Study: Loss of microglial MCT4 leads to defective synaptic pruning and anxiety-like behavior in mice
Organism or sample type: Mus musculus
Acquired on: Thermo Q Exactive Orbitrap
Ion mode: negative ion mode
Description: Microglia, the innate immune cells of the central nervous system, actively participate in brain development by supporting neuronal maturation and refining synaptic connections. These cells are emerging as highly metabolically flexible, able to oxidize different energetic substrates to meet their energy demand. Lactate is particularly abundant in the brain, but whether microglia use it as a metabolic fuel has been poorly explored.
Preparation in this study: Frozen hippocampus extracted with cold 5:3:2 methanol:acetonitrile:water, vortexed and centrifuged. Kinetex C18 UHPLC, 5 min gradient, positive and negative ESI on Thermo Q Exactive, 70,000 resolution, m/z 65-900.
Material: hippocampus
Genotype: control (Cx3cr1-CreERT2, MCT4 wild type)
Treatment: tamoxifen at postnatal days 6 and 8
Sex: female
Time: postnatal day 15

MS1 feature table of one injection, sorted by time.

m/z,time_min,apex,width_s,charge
108.922,1.87,7.0e3,2,-
135.944,1.88,6.6e4,8,-
279.163,1.88,4.7e4,2,-
138.018,1.89,4.9e4,4,-
410.237,1.89,4.3e4,1,-
151.039,1.89,2.5e4,2,-
305.032,1.89,7.4e3,4,-
139.937,1.89,4.0e3,3,-
145.061,1.89,3.8e3,2,-
353.199,1.90,9.7e4,2,-
343.212,1.90,1.1e4,2,-
708.010,1.90,1.1e4,2,3
337.184,1.90,1.1e4,2,-
268.192,1.90,1.0e4,6,-
522.283,1.90,9.9e3,2,-
564.330,1.90,6.7e3,2,-
300.101,1.90,6.2e3,5,-
137.939,1.90,2.6e4,8,-
397.226,1.90,2.5e4,1,-
462.299,1.90,1.1e4,5,-
211.133,1.90,7.6e3,2,-
578.346,1.90,6.5e3,2,-
269.212,1.90,5.5e3,2,-
349.204,1.90,4.1e3,3,-
150.001,1.91,4.2e4,2,-
409.236,1.91,8.6e3,2,-
844.607,1.91,8.4e3,14,-
773.581,1.91,4.9e3,10,-
751.532,1.91,4.9e3,9,-
804.612,1.91,4.5e3,11,-
212.834,1.91,4.3e3,3,-
337.205,1.93,4.6e4,2,-
307.194,1.93,4.5e4,2,-
790.562,1.94,7.9e4,14,1
826.560,1.94,5.6e4,12,-
816.576,1.94,2.8e4,15,1
818.590,1.94,1.7e4,13,1
764.546,1.94,1.7e4,7,1
524.299,1.94,1.5e4,3,-
215.165,1.94,1.4e4,2,-
239.165,1.94,1.2e4,2,-
750.528,1.94,1.1e4,12,-
787.597,1.94,9.5e3,12,-
213.015,1.94,4.9e3,4,-
269.176,1.94,4.6e3,3,-
843.589,1.94,4.2e3,11,-
136.862,1.94,4.2e3,4,-
368.163,1.94,4.1e3,10,-
357.122,1.94,6.1e4,10,1
321.210,1.94,5.8e4,1,-
776.545,1.94,5.4e4,12,1
429.180,1.94,4.8e4,13,1
864.576,1.94,4.8e4,15,1
866.591,1.94,4.4e4,15,1
91.029,1.94,4.3e4,2,-
92.024,1.94,3.6e4,2,-
446.170,1.94,3.3e4,12,1
329.288,1.94,3.1e4,11,1
852.575,1.94,2.6e4,12,1
850.560,1.94,2.6e4,12,1
110.034,1.94,2.3e4,2,-
802.560,1.94,2.1e4,11,1
835.533,1.94,2.0e4,10,1
107.035,1.94,2.0e4,1,-
118.040,1.94,1.8e4,3,-
417.210,1.94,1.8e4,2,-
152.034,1.94,1.8e4,3,-
281.124,1.94,1.7e4,9,-
134.035,1.94,1.3e4,3,-
804.574,1.94,1.3e4,10,1
267.109,1.94,1.2e4,12,-
375.166,1.94,1.0e4,2,-
455.267,1.94,1.0e4,3,-
524.278,1.94,8.8e3,9,-
155.107,1.94,8.7e3,8,-
890.591,1.94,8.0e3,12,1
114.018,1.94,5.9e3,7,-
723.516,1.94,5.8e3,16,-
845.609,1.94,5.7e3,10,-
133.990,1.94,5.5e3,7,-
255.087,1.94,5.2e3,7,-
241.108,1.94,5.0e3,7,-
830.591,1.94,4.9e3,10,-
371.226,1.94,4.9e3,7,-
241.217,1.94,4.5e3,16,-
199.097,1.94,4.4e3,4,-
389.237,1.94,4.0e3,3,-
222.102,1.94,4.0e3,10,-
153.991,1.94,3.9e3,8,-
760.490,1.94,3.8e3,10,-
916.471,1.95,8.1e4,2,2
282.207,1.95,4.5e4,7,1
608.320,1.95,6.1e3,4,-
271.191,1.96,6.6e3,2,-
437.267,1.97,6.7e3,5,-
323.223,1.98,8.0e4,4,-
554.346,1.98,6.8e4,3,1
221.103,1.98,4.4e4,15,-
443.195,1.98,3.8e4,11,-
540.330,1.98,3.7e4,3,1
